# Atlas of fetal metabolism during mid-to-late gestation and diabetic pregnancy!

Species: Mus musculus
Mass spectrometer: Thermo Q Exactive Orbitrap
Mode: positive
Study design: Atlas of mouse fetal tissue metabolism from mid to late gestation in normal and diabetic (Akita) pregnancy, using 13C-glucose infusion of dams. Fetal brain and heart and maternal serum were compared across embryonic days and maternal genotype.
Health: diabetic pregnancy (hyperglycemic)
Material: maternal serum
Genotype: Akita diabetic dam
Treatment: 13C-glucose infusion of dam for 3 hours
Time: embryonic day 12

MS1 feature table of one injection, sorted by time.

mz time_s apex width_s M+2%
255.0452 544 1.7e5 13 -
203.0062 544 1.1e5 22 -
403.0825 544 7.8e4 13 -
191.1022 544 7.2e4 70 -
841.0543 544 7.2e4 19 -
124.0868 544 7.1e4 64 -
857.0332 547 1.3e5 16 -
504.1845 547 9.7e4 22 -
433.0132 547 9.3e4 16 -
212.1298 547 8.2e4 26 -
88.0385 547 7.7e4 16 -
743.0794 551 3.9e5 29 18
331.2077 551 3.8e5 22 -
759.0560 551 2.6e5 19 -
294.2372 551 1.4e5 16 -
314.1456 551 8.4e4 73 -
511.1067 551 7.7e4 16 -
271.5695 551 6.6e4 32 -
293.1660 554 3.9e5 16 -
331.1042 554 3.4e5 16 -
74.0969 554 1.7e5 22 -
465.0648 554 1.6e5 13 -
498.0579 554 1.1e5 19 -
328.0807 554 1.0e5 16 -
331.0051 554 8.0e4 19 -
353.0250 557 3.3e5 28 -
331.0702 557 1.9e5 13 -
287.0537 557 1.6e5 22 -
376.0628 557 1.6e5 22 -
139.0176 557 1.4e5 22 -
330.9644 557 1.0e5 16 -
125.9849 557 7.7e4 12 -
323.0543 560 3.7e5 28 -
73.4529 560 2.4e5 22 -
665.0724 560 2.2e5 19 -
82.7602 560 1.8e5 25 -
334.0412 560 1.8e5 25 -
339.0344 560 1.7e5 22 -
175.0311 560 1.3e5 25 -
393.0440 560 1.1e5 13 -
97.9915 560 8.8e4 19 -
199.1800 560 8.6e4 110 -
359.0058 560 8.0e4 16 -
343.1903 563 3.8e5 13 -
315.1842 563 2.6e5 19 -
331.0172 563 2.4e5 19 -
123.0402 563 2.2e5 113 -
295.1492 563 2.0e5 22 -
810.1207 563 1.5e5 12 -
71.7890 563 1.4e5 18 -
88.0384 563 1.2e5 22 -
301.1691 563 9.2e4 13 -
480.0843 566 3.4e5 18 -
649.0963 566 2.8e5 21 -
802.1321 566 1.9e5 16 -
337.0488 570 4.2e5 24 -
332.0930 570 4.0e5 24 -
427.0942 570 3.7e5 15 -
316.0048 570 3.7e5 15 -
374.1034 570 3.4e5 24 -
70.0137 570 3.2e5 15 -
727.1011 570 2.5e5 21 -
795.1456 570 1.9e5 16 -
481.0849 570 1.9e5 12 -
70.1243 570 1.8e5 18 -
967.1527 570 1.3e5 12 -
78.7658 573 3.8e5 24 -
331.1990 573 2.8e5 28 -
357.0075 573 1.4e5 46 -
70.0644 573 9.1e4 15 -
315.0306 575 3.8e5 12 -
88.0386 575 3.0e5 18 -
499.0578 575 2.5e5 37 -
355.0098 575 2.1e5 50 -
428.9861 575 2.0e5 21 -
292.6979 575 1.4e5 24 -
75.9458 575 1.2e5 24 -
142.0335 575 1.2e5 24 -
75.9448 575 6.9e4 18 -
744.0372 578 3.4e5 21 -
915.2233 578 2.9e5 15 -
376.0823 578 1.8e5 21 -
350.0141 578 1.8e5 27 -
705.1320 578 1.5e5 21 -
114.0548 578 1.5e5 12 -
102.0511 578 1.2e5 27 -
132.0614 581 4.1e5 18 -
175.1437 581 2.6e5 24 -
146.0434 581 2.5e5 21 -
447.9889 581 2.3e5 24 -
354.0397 581 2.2e5 27 -
73.5244 581 1.8e5 24 -
371.0745 581 1.6e5 43 -
132.0588 581 1.4e5 50 -
86.0592 581 1.2e5 15 -
431.9824 581 1.1e5 25 -
70.0647 581 7.8e4 18 -
73.3993 581 6.9e4 15 -
88.0388 584 3.1e5 12 -
317.0556 587 1.4e5 13 -
250.0379 591 9.5e4 19 -
293.0588 594 2.5e5 13 -
304.1604 594 1.3e5 16 -
276.1556 594 1.3e5 16 -
217.0815 594 8.2e4 32 -
198.0968 594 5.0e4 53 -
346.0088 597 2.2e5 43 -
504.1847 597 1.9e5 25 -
212.0603 597 8.5e4 25 -
214.0985 597 7.4e4 46 -
194.1171 597 6.9e4 397 -
132.1017 597 3.5e4 285 -
331.0526 600 3.0e5 16 -
147.1125 600 1.5e5 25 -
175.0896 600 1.2e5 308 -
152.1278 600 4.8e4 419 -
208.1903 600 4.4e4 70 -
144.0652 600 3.6e4 80 -
78.7689 600 2.5e4 19 -
256.1646 603 8.9e4 69 -
212.0121 603 8.3e4 22 -
527.9554 603 7.5e4 19 -
511.0199 603 5.0e4 13 -
219.1737 603 4.6e4 413 -
338.0500 603 3.9e4 16 -
195.1224 603 3.5e4 407 -
188.1278 603 3.4e4 63 -
215.0938 603 3.2e4 43 -
158.1172 603 2.7e4 394 -
164.0914 603 1.9e4 50 -
337.1227 607 1.1e5 38 -
353.0255 607 8.2e4 19 -
435.0255 607 7.0e4 16 -
315.1566 607 5.3e4 23 -
451.0025 607 5.1e4 13 -
492.9870 607 3.6e4 16 -
240.1418 607 3.4e4 63 -
169.1220 607 2.8e4 63 -
526.9972 607 2.8e4 13 -
372.0872 607 2.7e4 13 -
163.0533 607 2.7e4 49 -
154.0440 607 2.5e4 53 -
337.0606 607 2.4e4 13 -
146.0809 607 1.9e4 57 -
215.1635 607 1.4e4 384 -
104.0708 610 4.0e5 135 -
142.9478 610 9.8e4 17 -
147.0761 610 6.2e4 56 -
180.0862 610 5.2e4 109 -
309.1648 610 5.1e4 20 -
122.0812 610 3.9e4 53 -
257.1511 610 3.3e4 20 -
238.0371 610 2.3e4 13 -
160.0965 610 2.2e4 63 -
158.0808 610 2.1e4 63 -
212.0729 610 2.0e4 20 -
205.1541 610 1.8e4 13 -
186.1065 610 1.6e4 50 -
143.0812 610 1.6e4 57 -
123.0552 610 1.5e4 381 -
166.1070 610 1.5e4 64 -
156.0765 613 1.5e5 33 -
309.0920 613 1.4e5 26 -
613.1575 613 1.4e5 17 -
122.0270 613 5.7e4 94 -
311.1987 613 5.2e4 30 -
76.0398 613 4.2e4 63 -
212.0635 613 3.5e4 37 -
177.0390 613 3.0e4 17 -
394.1444 613 2.9e4 20 -
100.0857 613 2.7e4 23 -
100.1229 613 2.4e4 34 -
307.0827 613 2.0e4 13 -
212.1146 613 1.7e4 30 -
280.1614 613 1.2e4 375 -
194.0656 616 4.7e4 20 -
212.1786 616 4.4e4 30 -
199.1688 616 3.4e4 407 -
370.0967 616 2.6e4 20 -
135.0664 616 2.5e4 387 -
318.8916 616 1.5e4 27 -
290.2679 616 1.1e4 104 -
435.0144 620 5.6e4 27 -
450.9917 620 3.5e4 24 -
511.0089 620 3.5e4 21 -
83.0860 620 3.1e4 30 -
256.2627 620 2.9e4 106 -
526.9874 620 2.9e4 17 -
100.1389 620 2.4e4 27 -
294.0469 620 1.8e4 17 -
141.0907 620 1.5e4 381 -
177.1482 620 1.3e4 24 -
176.0917 620 1.3e4 103 -
185.1169 620 1.1e4 54 -
194.1383 620 1.1e4 37 -
502.0006 620 1.1e4 14 -
184.1329 620 1.0e4 51 -
429.0105 623 1.4e5 24 -
293.2309 623 1.1e5 17 -
247.0918 623 1.1e5 21 -
